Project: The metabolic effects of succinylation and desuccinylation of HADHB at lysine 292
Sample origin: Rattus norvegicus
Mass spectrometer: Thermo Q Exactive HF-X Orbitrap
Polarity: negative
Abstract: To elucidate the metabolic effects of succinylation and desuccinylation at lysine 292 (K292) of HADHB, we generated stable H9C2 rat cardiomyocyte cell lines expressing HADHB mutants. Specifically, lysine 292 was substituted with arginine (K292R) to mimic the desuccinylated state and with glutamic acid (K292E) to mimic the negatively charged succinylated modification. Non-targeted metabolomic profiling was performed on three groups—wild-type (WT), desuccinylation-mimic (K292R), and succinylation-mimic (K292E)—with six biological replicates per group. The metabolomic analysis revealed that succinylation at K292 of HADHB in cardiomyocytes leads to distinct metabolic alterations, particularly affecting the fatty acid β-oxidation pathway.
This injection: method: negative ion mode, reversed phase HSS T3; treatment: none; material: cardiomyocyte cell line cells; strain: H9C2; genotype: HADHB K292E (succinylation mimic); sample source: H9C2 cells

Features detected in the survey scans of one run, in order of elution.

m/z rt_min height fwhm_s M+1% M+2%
233.0845 4.29 5.2e5 5 - -
136.8618 4.29 4.6e5 15 - -
155.0703 4.30 4.7e6 8 - -
227.0924 4.30 1.5e6 6 - -
289.0089 4.30 8.4e5 45 - -
109.0285 4.30 5.6e5 14 - -
181.0087 4.30 4.6e5 14 - -
78.9608 4.30 4.2e5 15 - -
277.0157 4.31 4.1e6 5 - -
224.0273 4.31 3.5e6 5 - -
225.0248 4.31 2.2e6 5 - -
225.0073 4.31 1.8e6 5 - -
301.0595 4.31 1.6e6 4 - -
279.0113 4.31 1.6e6 5 - -
368.1058 4.31 9.1e5 4 - -
505.9876 4.31 9.0e5 11 - -
83.0352 4.31 4.8e5 14 - -
97.0648 4.31 4.6e5 16 - -
344.9784 4.31 4.1e5 10 - -
98.9728 4.33 9.2e5 39 - -
278.0156 4.33 7.7e5 5 - -
91.0542 4.33 7.3e5 4 - -
252.4898 4.33 5.2e5 11 - -
574.1863 4.34 6.4e5 3 - -
116.0422 4.34 5.1e5 15 - -
213.0551 4.35 7.5e5 11 - -
144.9906 4.35 6.3e5 94 - -
131.0897 4.35 5.9e5 14 - -
174.9459 4.35 5.1e5 15 - -
153.0910 4.35 5.1e5 11 - -
160.8917 4.35 4.6e5 12 - -
273.4743 4.35 4.3e5 11 - -
167.0446 4.35 3.9e5 10 - -
207.0222 4.36 1.4e6 5 - -
157.0131 4.36 5.7e5 14 - -
241.1803 4.36 5.0e5 8 - -
558.9008 4.36 4.3e5 8 - -
338.0480 4.36 4.3e5 13 - -
153.0544 4.36 4.1e5 11 - -
231.9789 4.36 3.7e5 10 - -
85.0033 4.36 3.5e5 8 - -
243.0096 4.38 5.0e6 23 - -
446.1952 4.38 7.4e5 11 - -
208.9826 4.38 4.4e5 14 - -
184.0608 4.38 3.4e5 6 - -
522.1584 4.39 1.1e6 5 - -
212.9789 4.39 9.7e5 5 - -
292.9590 4.39 4.7e5 10 - -
229.1076 4.39 4.4e5 13 - -
335.1099 4.39 3.9e5 3 - -
127.0506 4.40 5.3e5 8 - -
144.0291 4.40 4.6e5 8 - -
99.9247 4.40 4.3e5 9 - -
136.0336 4.40 4.2e5 5 - -
455.1135 4.40 4.1e5 6 - -
169.0496 4.40 4.0e5 13 - -
146.0239 4.40 3.7e5 8 - -
305.0224 4.40 3.5e5 6 - -
356.1266 4.41 3.6e6 7 19 -
127.0136 4.41 6.0e5 23 - -
96.9209 4.41 5.2e5 14 - -
282.2515 4.41 5.0e5 15 - -
219.0659 4.41 4.7e5 7 - -
136.0984 4.41 4.6e5 8 - -
144.1099 4.41 4.0e5 5 - -
195.0649 4.43 1.4e6 5 - -
258.1701 4.43 1.1e6 5 - -
294.1369 4.43 7.6e5 7 - -
186.1127 4.43 7.5e5 9 - -
181.0860 4.43 7.4e5 11 - -
139.1115 4.43 6.8e5 9 - -
165.0910 4.43 5.5e5 7 - -
180.9888 4.43 5.0e5 11 - -
109.0396 4.43 4.7e5 8 - -
96.9553 4.43 4.2e5 5 - -
177.0549 4.44 3.2e6 7 13 -
166.0133 4.44 2.6e6 7 - -
113.0596 4.44 1.7e6 7 - -
587.2863 4.44 1.6e6 5 - -
124.0394 4.44 8.3e5 19 - -
302.5329 4.44 6.3e5 14 - -
402.0095 4.44 5.7e5 13 - -
245.1389 4.44 5.6e5 6 - -
229.1435 4.44 5.2e5 7 - -
149.0236 4.44 5.1e5 16 - -
371.0597 4.44 4.1e5 10 - -
155.0337 4.44 3.9e5 8 - -
529.9420 4.44 3.7e5 10 - -
196.0245 4.45 6.4e5 8 - -
141.0910 4.45 6.2e5 14 - -
193.0496 4.45 6.2e5 7 - -
176.0916 4.45 6.0e5 13 - -
243.0874 4.45 4.8e5 3 - -
427.0237 4.45 4.0e5 14 - -
87.0109 4.45 3.6e5 10 - -
127.0388 4.46 1.1e6 86 - -
133.0648 4.46 9.9e5 8 - -
602.2014 4.46 7.4e5 5 - -
264.1275 4.46 7.1e5 4 - -
152.0016 4.46 6.7e5 15 - -
253.0921 4.46 5.8e5 11 - -
95.0240 4.46 5.5e5 15 - -
353.0123 4.46 4.2e5 4 - -
121.0384 4.46 4.0e5 4 - -
260.9751 4.46 3.7e5 5 - -
240.0798 4.46 3.7e5 10 - -
295.1182 4.46 3.7e5 7 - -
299.0074 4.46 3.5e5 5 - -
179.0341 4.48 1.0e6 14 - -
132.9907 4.48 8.0e5 25 - -
113.9879 4.48 7.8e5 15 - -
165.0316 4.48 4.1e5 8 - -
140.9940 4.48 3.7e5 13 - -
255.1230 4.49 9.5e5 8 - -
168.0453 4.49 3.8e5 5 - -
170.0444 4.49 3.6e5 10 - -
207.1056 4.50 3.7e6 5 - -
208.0060 4.50 2.4e6 5 - -
83.0242 4.50 1.3e6 2 - -
210.9301 4.50 6.5e5 15 - -
196.8941 4.50 5.0e5 7 - -
211.0966 4.51 1.1e6 8 - -
127.0688 4.51 5.2e5 8 - -
110.0234 4.51 4.8e5 14 - -
297.4432 4.53 1.1e6 29 - -
554.1301 4.54 1.0e6 4 - -
92.9269 4.55 3.6e6 57 - -
306.0763 4.55 2.0e6 138 - -
150.4836 4.55 1.8e6 4 - -
157.0497 4.55 9.4e5 28 - -
102.0267 4.55 9.0e5 68 - -
299.0526 4.55 8.5e5 4 - -
133.0496 4.55 8.0e5 23 - -
158.1258 4.55 5.8e5 22 - -
111.0439 4.55 5.0e5 26 - -
149.5203 4.56 2.0e6 4 - -
207.9594 4.56 1.9e6 4 - -
106.9796 4.56 1.3e6 64 - -
133.0129 4.56 1.0e6 6 - -
108.0206 4.56 7.2e5 6 - -
88.0110 4.56 5.8e5 45 - -
225.0242 4.58 3.4e6 4 - -
277.0150 4.58 2.8e6 4 - -
244.9843 4.58 1.0e6 65 - -
279.0115 4.58 9.9e5 4 - -
269.9605 4.58 6.7e5 6 - -
225.0072 4.59 2.5e6 6 - -
282.9658 4.59 1.4e6 57 - -
192.9575 4.59 8.5e5 42 - -
185.9780 4.59 5.9e5 4 - -
97.0285 4.59 5.7e5 74 - -
317.0143 4.60 3.6e6 11 - -
178.9720 4.60 3.2e6 55 - -
189.1127 4.60 1.1e6 14 - -
111.0075 4.60 7.7e5 95 - -
299.0257 4.61 2.7e6 6 - -
174.9458 4.61 6.5e5 60 - -
88.9869 4.61 6.0e5 40 - -
279.0824 4.61 5.2e5 5 - -
185.0444 4.61 3.7e5 11 - -
226.1436 4.63 2.2e6 4 - -
554.2142 4.63 1.5e6 4 - -
398.1271 4.63 1.1e6 7 - -
300.0259 4.63 1.0e6 6 - -
182.1539 4.63 9.8e5 3 - -
265.1069 4.63 7.7e5 6 - -
514.1681 4.63 5.2e5 6 - -
173.1071 4.63 5.0e5 11 - -
90.0266 4.64 1.7e6 164 - -
181.1223 4.64 1.2e6 4 - -
322.1655 4.64 1.0e6 13 - -
223.0958 4.64 6.1e5 5 - -
214.1445 4.64 5.9e5 4 - -
110.0235 4.64 5.0e5 46 - -
247.0965 4.64 4.7e5 24 - -
164.8356 4.64 3.7e5 11 - -
125.0590 4.64 3.5e5 11 - -
116.9711 4.65 3.8e6 98 - -
269.1390 4.65 1.3e6 6 - -
113.9879 4.65 5.9e5 8 - -
130.0580 4.65 4.9e5 76 - -
256.9943 4.65 4.8e5 9 - -
132.0291 4.65 4.8e5 52 - -
97.0647 4.65 4.4e5 5 - -
283.4540 4.65 4.4e5 12 - -
257.2387 4.65 4.4e5 13 - -
195.0649 4.65 4.1e5 7 - -
184.0609 4.65 3.9e5 13 - -
168.1022 4.66 1.6e6 5 - -
208.9835 4.66 1.1e6 7 - -
153.0547 4.66 6.8e5 8 - -
96.9755 4.66 6.0e5 8 - -
111.0804 4.66 3.7e5 12 - -
133.0648 4.68 9.5e5 6 - -
172.1418 4.68 9.0e5 54 - -
158.0895 4.68 7.6e5 29 - -
491.2201 4.68 6.0e5 5 - -
155.0454 4.68 4.6e5 5 - -
579.0244 4.68 4.5e5 7 - -
356.1265 4.68 3.9e5 5 - -
155.0338 4.68 3.5e5 14 - -
337.2349 4.68 3.4e5 5 - -
177.0549 4.69 4.9e6 6 13 -
302.1432 4.69 1.9e6 5 - -
171.0269 4.69 1.2e6 76 - -
259.1184 4.69 5.6e5 8 - -
180.0660 4.69 4.8e5 15 - -
156.0658 4.69 4.7e5 33 - -
260.9753 4.69 4.6e5 7 - -
209.0663 4.69 4.2e5 15 - -
219.1056 4.70 2.9e6 5 - -
96.9624 4.70 4.5e5 6 - -
161.0597 4.70 4.1e5 11 - -
137.0345 4.71 3.9e6 8 10 -
253.1068 4.71 3.1e6 5 13 -
289.1001 4.71 1.8e6 6 - -
139.1118 4.71 1.1e6 9 - -
169.0496 4.71 6.5e5 13 - -
234.1579 4.71 4.7e5 32 - -
96.9210 4.71 4.5e5 39 - -
93.0334 4.71 4.5e5 13 - -
158.0601 4.71 4.1e5 5 - -
156.0290 4.71 3.6e5 13 - -
168.0298 4.73 1.3e6 6 - -
95.0240 4.73 5.6e5 28 - -
558.9008 4.73 5.5e5 10 - -
271.1540 4.73 5.2e5 7 - -
415.0928 4.73 4.8e5 4 - -
201.0763 4.73 3.9e5 6 - -
215.0916 4.73 3.5e5 10 - -
211.1333 4.74 2.0e6 7 - -
110.8979 4.74 4.4e5 13 - -
316.9793 4.74 3.9e5 14 - -
402.0099 4.74 3.8e5 7 - -
145.0608 4.74 3.6e5 9 - -
253.1437 4.75 2.6e6 5 - -
277.1075 4.75 2.0e6 7 17 -
281.1396 4.75 1.4e6 14 - -
339.1443 4.75 8.3e5 6 - -
109.0395 4.75 5.0e5 8 - -
460.2111 4.75 4.6e5 7 - -
196.0476 4.75 4.2e5 7 - -
273.1342 4.75 4.2e5 9 - -
340.1223 4.76 1.1e6 9 - -
169.0113 4.76 3.5e5 7 - -
180.0295 4.78 1.4e6 5 - -
302.5328 4.78 5.8e5 19 - -
159.8930 4.78 4.2e5 9 - -
118.0398 4.78 3.7e5 27 - -
94.9893 4.78 3.6e5 26 - -
187.1335 4.79 2.2e6 6 - -
279.1242 4.79 1.2e6 7 - -
342.1472 4.79 6.7e5 8 - -
243.1239 4.79 6.1e5 16 - -
198.0406 4.79 5.1e5 4 - -
236.1281 4.79 5.1e5 4 - -
529.9485 4.79 4.8e5 13 - -
582.3744 4.79 4.2e5 6 - -
241.1076 4.79 3.7e5 5 - -
236.0952 4.80 7.7e5 9 - -
229.1438 4.80 5.4e5 15 - -
157.0126 4.80 5.0e5 12 - -
301.2012 4.80 4.6e5 7 - -
236.0779 4.80 4.0e5 11 - -
165.0546 4.80 3.7e5 6 - -
207.1035 4.80 3.6e5 5 - -
264.1366 4.81 9.8e5 4 - -
272.1869 4.81 8.0e5 5 - -
492.1240 4.81 6.3e5 5 - -
223.0821 4.81 5.8e5 4 - -
201.9565 4.81 5.7e5 16 - -
155.1066 4.81 4.7e5 14 - -
186.1209 4.81 4.5e5 9 - -
215.0322 4.81 4.2e5 32 - -
242.0793 4.81 4.2e5 22 - -
160.8917 4.81 4.1e5 8 - -
285.0336 4.83 3.3e6 5 19 -
300.1818 4.83 6.9e5 4 - -
259.0096 4.83 4.5e5 9 - -
309.2784 4.83 3.4e5 4 - -
299.0950 4.84 8.6e5 10 - -
112.9982 4.84 7.6e5 44 - -
207.0677 4.84 5.2e5 11 - -
365.1167 4.85 1.7e6 5 - -
184.1040 4.85 1.1e6 7 - -
302.1068 4.85 1.1e6 5 - -
284.1339 4.85 9.8e5 5 - -
114.0186 4.85 7.4e5 80 - -
522.2859 4.85 5.7e5 13 - -
194.9876 4.85 5.0e5 20 - -
294.9808 4.85 4.3e5 23 - -
323.0274 4.85 4.2e5 26 - -
260.1046 4.85 4.2e5 9 - -
186.1657 4.86 1.8e6 5 - -
207.1413 4.86 1.2e6 5 - -
193.0895 4.86 7.2e5 10 - -
196.0606 4.86 3.6e5 8 - -
193.0986 4.88 2.1e6 13 - -
154.0913 4.88 1.7e6 4 - -
270.1714 4.88 1.0e6 5 - -
127.1429 4.88 7.1e5 5 - -
108.0443 4.88 5.7e5 29 - -
181.0858 4.88 5.6e5 41 - -
116.0422 4.88 5.3e5 13 - -
127.0503 4.88 4.0e5 46 - -
218.1030 4.88 3.7e5 16 - -
418.1925 4.89 1.4e6 5 36 -
134.8641 4.89 1.2e6 98 - -
304.1020 4.89 5.5e5 5 - -
177.0914 4.89 5.4e5 35 - -
78.9607 4.89 4.5e5 24 - -
139.0753 4.89 3.8e5 18 - -
278.1432 4.90 1.6e6 5 - -
166.0132 4.90 1.4e6 6 - -
294.4802 4.90 1.3e6 66 - -
351.1117 4.90 7.4e5 10 - -
126.1281 4.90 6.5e5 4 - -
339.1442 4.90 5.6e5 9 - -
93.0335 4.90 4.5e5 41 - -
213.1124 4.91 2.3e6 8 - -
315.2279 4.91 7.2e5 3 - -
197.0804 4.91 6.6e5 10 - -
136.8617 4.91 6.2e5 64 - -
323.2331 4.91 5.5e5 4 - -
229.0498 4.91 4.6e5 6 - -
230.1217 4.91 4.6e5 5 - -
269.1756 4.91 4.3e5 13 - -
283.4533 4.91 4.3e5 10 - -
143.9902 4.91 3.7e5 48 - -
147.0437 4.93 2.9e6 5 - -
383.2541 4.93 1.2e6 4 - -
274.2016 4.93 8.3e5 4 - -
558.2282 4.93 6.9e5 9 - -
359.2090 4.93 6.1e5 4 - -
246.1706 4.93 5.5e5 4 - -
140.0342 4.93 4.6e5 17 - -
112.0392 4.93 4.4e5 58 - -
140.0106 4.94 5.9e5 38 - -
298.1660 4.94 5.8e5 5 - -
126.0298 4.94 4.2e5 31 - -
180.0581 4.94 3.5e5 5 - -
118.9682 4.95 1.3e6 86 - -
283.1368 4.95 9.1e5 3 - -
223.0184 4.95 7.8e5 33 - -
346.0543 4.95 7.7e5 49 - -
370.1678 4.95 7.2e5 3 - -
208.9826 4.95 4.5e5 20 - -
125.0594 4.95 4.2e5 10 - -
245.1387 4.95 3.6e5 9 - -
251.1281 4.95 3.5e5 5 - -
160.1048 4.95 3.4e5 4 - -
98.9549 4.96 4.8e5 49 - -
241.1441 4.96 4.5e5 31 - -
178.0863 4.96 4.3e5 6 - -
579.0244 4.96 3.8e5 7 - -
179.0701 4.96 3.6e5 13 - -
232.9740 4.98 2.7e6 96 - -
167.0704 4.98 7.7e5 7 - -
144.0291 4.98 4.4e5 62 - -
241.1076 4.98 4.2e5 17 - -
119.0240 4.98 3.8e5 7 - -
142.0193 4.99 1.6e6 103 - -
351.2010 4.99 1.0e6 4 - -
442.1630 4.99 3.8e5 6 - -
181.0494 4.99 3.7e5 6 - -
279.1217 5.00 1.6e6 8 - -
167.1067 5.00 5.6e5 8 - -
139.0391 5.00 4.5e5 58 - -
125.0346 5.00 4.4e5 6 - -
261.0261 5.00 3.6e5 6 - -
196.0472 5.00 3.5e5 17 - -
217.0024 5.01 4.1e6 100 - -
125.0961 5.01 3.1e6 5 - -
243.1237 5.01 1.1e6 5 - -
212.9272 5.01 8.0e5 74 - -
231.1238 5.01 4.8e5 12 - -
305.0224 5.01 3.6e5 6 - -
158.0602 5.01 3.4e5 5 - -
269.0882 5.03 1.5e6 13 - -
211.0965 5.03 1.2e6 8 - -
168.0295 5.03 4.4e5 16 - -
235.9787 5.03 3.9e5 13 - -
145.0606 5.03 3.7e5 16 - -
322.1658 5.03 3.7e5 7 - -
152.0341 5.04 4.6e6 5 - -
240.1600 5.04 7.9e5 5 - -
151.0503 5.04 6.7e5 6 - -
165.0546 5.04 6.0e5 9 - -
240.0803 5.04 5.4e5 2 - -
201.0762 5.04 3.5e5 10 - -
160.0517 5.05 1.6e6 5 - -
148.0154 5.05 1.2e6 5 - -
163.0918 5.05 6.6e5 18 - -
121.0385 5.05 6.1e5 21 - -
509.2905 5.05 5.7e5 7 - -
239.0905 5.05 4.8e5 32 - -
316.9779 5.05 4.7e5 16 - -
96.9625 5.05 4.5e5 14 - -
175.0392 5.05 4.0e5 5 - -
135.0492 5.05 3.7e5 22 - -
